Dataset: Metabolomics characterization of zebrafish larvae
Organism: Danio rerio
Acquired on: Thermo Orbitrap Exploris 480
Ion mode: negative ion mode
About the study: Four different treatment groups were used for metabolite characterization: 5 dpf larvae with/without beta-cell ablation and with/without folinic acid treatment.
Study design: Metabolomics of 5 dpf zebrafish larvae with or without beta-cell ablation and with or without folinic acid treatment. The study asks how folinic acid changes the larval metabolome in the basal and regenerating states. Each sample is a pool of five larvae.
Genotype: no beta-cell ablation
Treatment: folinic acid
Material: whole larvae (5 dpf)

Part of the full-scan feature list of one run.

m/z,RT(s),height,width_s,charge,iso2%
499.656,228,5.2e4,12,-,-
217.028,229,1.0e5,20,-,-
554.345,229,2.4e5,4,1,-
195.976,229,1.1e5,7,-,-
70.946,229,1.0e5,12,-,-
142.973,229,1.0e5,11,-,-
572.349,229,6.9e4,8,-,-
836.505,229,6.6e4,17,1,-
498.325,229,4.9e4,14,-,-
80.975,230,3.6e5,18,-,-
82.972,230,2.2e5,13,-,-
528.286,230,1.4e5,14,-,-
586.366,230,9.3e4,9,1,29
94.991,230,7.5e4,18,-,-
588.260,230,6.0e4,18,-,-
153.004,230,5.7e4,16,-,-
222.091,230,5.2e4,14,-,-
660.058,230,5.1e4,14,-,-
661.054,231,5.6e4,17,-,-
132.946,232,5.6e4,10,-,-
838.006,232,5.3e4,11,2,-
220.971,234,7.7e4,7,-,-
233.030,235,5.4e5,20,1,-
808.492,235,5.2e5,12,1,16
332.045,235,4.7e5,5,1,-
79.030,235,4.6e5,12,-,-
208.935,235,4.5e5,8,-,-
278.090,235,4.5e5,26,-,-
85.030,235,4.4e5,10,-,-
506.325,235,4.2e5,8,1,-
356.099,235,3.9e5,20,-,-
378.077,235,2.9e5,10,1,-
254.015,235,2.8e5,33,1,-
194.906,235,2.8e5,3,-,-
256.988,235,2.4e5,12,-,-
166.018,235,2.3e5,10,-,-
516.322,235,2.2e5,6,1,34
223.001,235,2.2e5,10,-,-
158.939,235,2.1e5,16,-,-
260.051,235,1.9e5,9,1,-
